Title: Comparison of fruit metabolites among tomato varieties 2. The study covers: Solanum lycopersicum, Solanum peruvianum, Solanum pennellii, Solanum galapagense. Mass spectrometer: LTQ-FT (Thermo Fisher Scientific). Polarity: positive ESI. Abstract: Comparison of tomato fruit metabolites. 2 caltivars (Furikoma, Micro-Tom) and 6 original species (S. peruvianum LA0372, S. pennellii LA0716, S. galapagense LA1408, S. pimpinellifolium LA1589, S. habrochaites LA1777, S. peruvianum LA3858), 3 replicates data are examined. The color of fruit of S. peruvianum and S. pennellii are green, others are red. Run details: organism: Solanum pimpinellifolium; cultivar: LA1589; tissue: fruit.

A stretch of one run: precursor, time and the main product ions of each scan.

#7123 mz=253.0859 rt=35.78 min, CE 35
<peak_mz>243.771 238.043 235.158 225.243 210.087 207.138 197.019 183.114 180.155 177.226 163.124 152.048 151.073 147.016 141.154 136.977 130.990 129.120 118.963</peak_mz>
<i>2 15 12 14 4 12 3 2 3 2 6 4 100 3 4 2 3 10 4</i>

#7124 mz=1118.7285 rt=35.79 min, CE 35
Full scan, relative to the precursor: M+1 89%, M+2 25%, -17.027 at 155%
<peak_mz>1100.604 1004.217 956.147 952.440 937.975 616.327</peak_mz>
<i>100 48 43 28 98 46</i>

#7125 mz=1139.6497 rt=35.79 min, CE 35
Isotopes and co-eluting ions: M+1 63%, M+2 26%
<peak_mz>1121.592 1111.616 1082.528 1081.588 1053.477 1010.523</peak_mz>
<i>42 3 2 100 3 4</i>

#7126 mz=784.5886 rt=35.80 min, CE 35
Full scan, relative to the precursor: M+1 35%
<peak_mz>766.656 748.161 740.428 696.665 686.658 685.253 670.416 663.613 659.732 643.258 634.362 601.308 591.372 589.768 559.464 558.301 523.798 522.213 520.344 504.511 502.462 446.068 445.191 443.506 428.464 387.359 299.149 264.149</peak_mz>
<i>67 16 24 24 16 22 12 20 23 98 10 48 26 25 100 42 51 49 70 57 87 9 9 24 16 90 9 34</i>

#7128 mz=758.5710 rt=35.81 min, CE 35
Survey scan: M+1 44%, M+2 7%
<peak_mz>741.036 740.338 714.134 607.653 602.482 575.809 526.442 520.503 502.402 496.356 478.271 447.355 430.425 344.237</peak_mz>
<i>12 56 6 5 55 8 20 16 92 77 100 10 13 16</i>

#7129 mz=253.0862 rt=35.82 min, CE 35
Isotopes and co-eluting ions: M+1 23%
<peak_mz>239.176 238.259 235.184 226.281 225.225 207.225 196.923 167.085 151.118 129.042 123.044 103.121</peak_mz>
<i>5 19 12 3 12 4 5 4 100 4 3 5</i>

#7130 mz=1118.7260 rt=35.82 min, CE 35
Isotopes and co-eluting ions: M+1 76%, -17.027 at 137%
<peak_mz>1091.314 1006.002 999.979 989.402 956.184 879.637 861.801 766.131 706.792 500.578 476.993</peak_mz>
<i>42 100 67 88 85 47 55 34 24 33 28</i>

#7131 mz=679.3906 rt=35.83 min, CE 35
<peak_mz>671.806 665.761 662.493 661.630 647.212 643.399 635.227 625.733 623.334 621.372 599.189 569.597 566.436 559.592 521.574 517.486 468.213 453.237 448.247 439.360 424.721 423.493 409.960 397.395 393.450 337.304 322.393 319.287 293.357 291.131 242.051</peak_mz>
<i>25 23 45 27 43 6 9 23 10 100 30 7 22 21 8 7 9 9 11 10 4 10 21 24 49 14 24 14 13 20 9</i>

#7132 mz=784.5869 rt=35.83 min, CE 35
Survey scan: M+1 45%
<peak_mz>766.320 757.479 752.683 750.583 725.321 721.048 680.361 661.437 655.783 643.790 643.162 629.306 628.500 622.652 572.356 555.912 554.551 522.423 520.329 504.311 502.285 456.172 435.208 387.237 369.423 351.131 320.266 312.298 308.300</peak_mz>
<i>83 28 100 6 43 25 15 6 34 23 93 35 27 54 28 31 33 32 8 99 87 11 6 8 25 36 50 11 16</i>

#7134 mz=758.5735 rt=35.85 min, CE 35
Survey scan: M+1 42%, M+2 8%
<peak_mz>742.357 740.273 712.232 704.130 702.704 586.581 575.711 574.932 573.740 526.268 520.585 502.295 496.539 479.366 478.399 419.015 308.080 243.132</peak_mz>
<i>19 3 4 9 11 6 4 16 9 4 9 52 93 4 100 5 14 11</i>

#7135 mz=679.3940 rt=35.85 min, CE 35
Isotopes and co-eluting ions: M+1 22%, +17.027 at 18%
<peak_mz>665.756 661.338 657.559 652.301 647.340 645.545 633.461 611.386 600.808 599.960 590.715 585.887 569.543 566.122 538.404 535.071 521.248 517.691 479.243 476.276 474.854 461.226 424.359 423.279 420.423 414.102 397.384 361.387 343.390 290.994 263.164 216.275</peak_mz>
<i>30 100 36 12 13 10 7 29 17 4 19 21 21 7 8 30 17 9 6 7 13 15 2 28 9 9 11 15 21 6 21 4</i>

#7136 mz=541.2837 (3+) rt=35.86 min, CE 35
<peak_mz>737.408 736.553 680.056 582.903 525.669 509.647 497.843 491.356</peak_mz>
<i>2 100 4 2 7 9 4 13</i>

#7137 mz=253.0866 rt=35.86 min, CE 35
<peak_mz>238.859 238.179 235.099 224.985 217.241 211.036 207.016 197.177 184.917 179.074 169.156 167.187 152.095 151.108 129.073 109.146</peak_mz>
<i>3 12 7 7 3 4 5 6 6 3 2 5 6 100 8 4</i>

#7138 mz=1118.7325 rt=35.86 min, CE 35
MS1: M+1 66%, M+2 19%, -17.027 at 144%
<peak_mz>1100.649 1091.875 956.039 938.627 702.451 667.074 630.607 397.393</peak_mz>
<i>50 47 69 69 36 57 100 31</i>

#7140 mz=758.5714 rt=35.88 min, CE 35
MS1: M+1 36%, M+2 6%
<peak_mz>740.319 722.714 694.638 670.487 666.590 639.042 617.730 617.122 596.205 586.536 575.466 520.482 503.508 502.473 496.254 478.346 448.537 299.076</peak_mz>
<i>9 6 11 14 38 14 4 3 16 28 13 8 12 100 30 41 8 11</i>

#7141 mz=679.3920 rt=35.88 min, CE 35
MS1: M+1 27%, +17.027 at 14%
<peak_mz>665.782 662.340 661.395 647.588 643.127 635.103 629.989 601.491 577.758 567.455 538.860 533.477 532.312 525.338 515.452 514.220 481.279 472.180 467.354 453.443 451.947 423.729 417.148 415.876 395.683 367.208 360.341 337.042 323.087 308.167 304.216 223.194 203.879</peak_mz>
<i>44 8 100 13 10 6 13 17 45 15 62 12 24 13 8 5 9 16 21 8 11 3 48 7 25 22 15 22 41 5 15 11 16</i>

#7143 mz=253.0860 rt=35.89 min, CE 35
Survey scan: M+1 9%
<peak_mz>239.140 238.070 230.033 225.092 207.982 207.100 197.158 191.236 179.132 177.806 175.069 151.106 129.085</peak_mz>
<i>8 10 2 12 8 7 7 2 7 3 2 100 12</i>

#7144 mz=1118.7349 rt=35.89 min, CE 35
<peak_mz>1100.610 1082.870 1037.890 1031.191 1027.023 989.206 955.884 856.449 779.389 778.029 727.357 637.543 619.924 609.073 601.002</peak_mz>
<i>30 22 17 63 100 94 35 17 33 11 55 58 9 37 20</i>

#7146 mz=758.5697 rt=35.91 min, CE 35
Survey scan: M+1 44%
<peak_mz>741.065 740.378 705.687 575.683 502.400 496.477 478.556 463.318 443.205 394.124 327.079 295.119</peak_mz>
<i>4 100 10 22 49 92 34 27 8 5 12 10</i>

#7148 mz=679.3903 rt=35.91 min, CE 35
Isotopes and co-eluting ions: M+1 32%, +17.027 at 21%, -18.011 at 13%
<peak_mz>665.938 661.270 652.288 644.062 643.377 636.634 635.162 605.063 591.327 588.454 576.245 567.862 559.295 554.542 535.442 525.506 522.299 517.374 510.229 505.194 501.513 481.380 480.512 467.407 454.672 449.332 443.318 433.085 399.196 375.212 368.137 351.230 341.254 329.178 221.218 220.090</peak_mz>
<i>100 85 4 12 21 23 5 29 8 6 9 7 19 8 18 11 15 90 9 4 6 4 6 49 7 16 21 10 7 4 20 12 9 7 26 22</i>

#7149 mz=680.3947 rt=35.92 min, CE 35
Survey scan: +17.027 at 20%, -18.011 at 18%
<peak_mz>666.078 663.317 662.410 652.293 651.329 646.487 644.645 643.757 640.176 637.184 636.248 635.260 625.432 623.323 584.147 581.415 566.478 562.029 542.359 533.192 528.122 518.168 457.422 455.292 436.958 428.220 396.375 384.284 379.237 365.227 353.396 341.843 341.225 320.827 251.150 240.100</peak_mz>
<i>100 48 40 49 10 21 40 26 13 13 18 14 28 46 29 13 26 10 23 23 14 22 32 20 24 16 76 20 61 20 14 24 37 20 38 20</i>

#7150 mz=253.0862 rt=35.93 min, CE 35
<peak_mz>239.278 238.189 235.200 225.257 217.251 207.924 207.044 184.993 166.950 152.131 150.987 129.110 103.114</peak_mz>
<i>4 22 6 10 4 3 9 6 4 4 100 10 2</i>

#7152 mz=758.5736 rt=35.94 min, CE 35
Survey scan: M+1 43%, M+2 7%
<peak_mz>743.167 740.352 733.316 676.483 638.829 617.693 596.465 575.491 502.377 496.536 478.395 411.134 217.132</peak_mz>
<i>25 20 16 13 33 68 16 7 99 100 71 9 8</i>

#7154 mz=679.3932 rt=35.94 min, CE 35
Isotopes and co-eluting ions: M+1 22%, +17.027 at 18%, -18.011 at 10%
<peak_mz>665.945 661.157 647.097 643.642 591.107 583.365 581.248 572.324 561.359 538.380 516.137 507.199 496.999 489.287 481.353 475.709 468.544 467.563 457.049 454.351 449.257 448.422 444.848 439.215 434.207 396.058 385.436 362.276 329.124 311.137 270.184 254.718 235.973</peak_mz>
<i>42 38 100 7 26 6 18 6 9 19 41 28 7 16 4 15 11 4 17 9 19 4 6 7 4 9 9 31 10 5 8 48 16</i>

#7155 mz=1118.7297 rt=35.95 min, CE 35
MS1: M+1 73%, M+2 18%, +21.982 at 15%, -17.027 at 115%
<peak_mz>1100.119 1084.642 1054.478 1025.961 786.335 675.468 636.313 628.293 504.410</peak_mz>
<i>17 82 24 61 33 34 66 34 100</i>

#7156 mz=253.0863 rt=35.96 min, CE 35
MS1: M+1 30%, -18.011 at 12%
<peak_mz>239.185 238.131 235.214 225.090 211.180 210.239 207.040 185.079 178.949 169.070 167.117 152.134 151.052 131.152 129.011 105.095</peak_mz>
<i>7 19 12 18 5 3 2 8 7 8 3 3 100 5 3 2</i>

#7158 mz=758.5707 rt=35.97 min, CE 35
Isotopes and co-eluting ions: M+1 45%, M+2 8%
<peak_mz>740.371 705.028 674.229 617.498 616.156 614.639 612.588 533.127 520.502 502.497 500.662 496.321 478.494 383.147</peak_mz>
<i>29 4 23 17 3 11 9 11 46 73 3 100 54 12</i>

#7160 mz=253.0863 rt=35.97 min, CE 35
<peak_mz>238.134 236.278 235.071 225.133 211.094 207.949 207.242 197.096 195.205 185.219 167.170 151.026 129.111</peak_mz>
<i>16 2 2 8 3 3 7 3 2 5 3 100 5</i>

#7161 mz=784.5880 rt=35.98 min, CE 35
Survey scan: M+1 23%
<peak_mz>766.584 751.753 750.115 748.268 740.249 697.382 696.374 694.028 684.245 668.750 653.500 650.630 643.444 635.233 622.401 613.664 612.412 606.840 592.623 591.456 571.288 569.398 557.399 553.473 504.398 503.295 502.357 456.130 453.354 436.210 413.963 387.477 377.142 376.253 320.250 308.051</peak_mz>
<i>100 23 7 7 23 13 25 6 8 4 8 6 44 5 24 17 16 36 19 4 11 37 9 43 7 7 13 14 14 29 32 11 4 14 5 9</i>

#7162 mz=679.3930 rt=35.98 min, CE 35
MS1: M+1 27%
<peak_mz>665.954 662.304 661.324 652.604 647.394 635.338 633.100 621.334 579.455 575.810 538.258 517.373 511.317 473.210 467.481 465.159 460.517 453.249 408.015 407.315 403.324 395.462 370.366 362.271 355.757 336.352</peak_mz>
<i>39 16 100 16 36 33 7 7 13 10 17 5 12 20 6 25 7 16 10 15 38 21 6 16 58 6</i>

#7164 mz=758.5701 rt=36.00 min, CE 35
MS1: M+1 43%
<peak_mz>741.437 740.196 705.359 704.226 645.443 596.600 595.256 577.780 575.428 557.556 554.932 534.267 502.271 496.420 492.468 478.305 477.306 456.690 435.496 281.119 269.139</peak_mz>
<i>13 26 8 16 22 22 3 16 11 4 22 5 100 20 5 29 4 6 2 4 2</i>

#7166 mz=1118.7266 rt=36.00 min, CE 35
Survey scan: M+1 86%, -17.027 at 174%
<peak_mz>1073.209 1064.299 1018.513 957.539 956.313 938.927 827.365 794.947 766.835 666.395 665.357 610.359 461.400</peak_mz>
<i>50 17 57 19 66 22 34 100 15 58 92 37 32</i>

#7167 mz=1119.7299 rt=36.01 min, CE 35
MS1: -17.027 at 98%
<peak_mz>1101.646 1083.395 1015.268 1009.786 981.560 979.829 973.476 936.741 835.257 828.351 775.318 598.061</peak_mz>
<i>18 60 18 22 40 12 14 100 30 64 32 14</i>

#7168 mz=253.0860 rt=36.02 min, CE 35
<peak_mz>238.154 235.085 224.946 216.923 208.062 207.247 197.142 193.144 185.209 167.180 151.059 129.172 123.087</peak_mz>
<i>12 10 7 3 3 5 7 2 6 2 100 16 5</i>

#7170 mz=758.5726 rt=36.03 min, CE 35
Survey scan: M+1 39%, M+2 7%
<peak_mz>741.706 740.553 713.331 687.374 667.878 617.218 596.654 586.532 533.390 522.223 502.413 496.376 478.318 443.119 382.968 269.218</peak_mz>
<i>28 61 14 12 20 4 32 6 4 26 100 33 65 5 4 18</i>

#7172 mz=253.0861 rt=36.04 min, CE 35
<peak_mz>239.165 238.123 235.270 225.172 211.182 207.971 207.186 197.170 179.196 167.185 152.127 151.095 129.069 103.137</peak_mz>
<i>8 11 8 12 2 4 11 13 2 8 5 100 10 3</i>

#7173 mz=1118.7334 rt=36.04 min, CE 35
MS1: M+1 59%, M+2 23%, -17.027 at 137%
<peak_mz>1100.450 1058.859 989.311 956.195 944.587 938.526 827.700 710.005 702.357 695.651 654.398 521.513 348.059</peak_mz>
<i>66 41 31 79 100 25 35 13 17 24 31 54 30</i>

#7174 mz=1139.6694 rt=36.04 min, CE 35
<peak_mz>1121.570 1111.541 1082.523 1081.551 1053.506 1010.562</peak_mz>
<i>39 3 3 100 3 4</i>

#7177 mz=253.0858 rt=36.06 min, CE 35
<peak_mz>247.263 239.235 238.131 235.180 225.108 210.084 207.098 197.181 185.174 174.913 152.075 151.080 129.094 103.007 77.058</peak_mz>
<i>3 4 15 8 10 2 7 5 4 2 9 100 9 3 3</i>

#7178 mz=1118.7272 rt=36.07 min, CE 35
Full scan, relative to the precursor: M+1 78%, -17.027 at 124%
<peak_mz>1086.507 998.263 956.179 908.923 806.273 794.711 762.678 713.370 337.021</peak_mz>
<i>24 27 6 27 86 23 21 100 11</i>
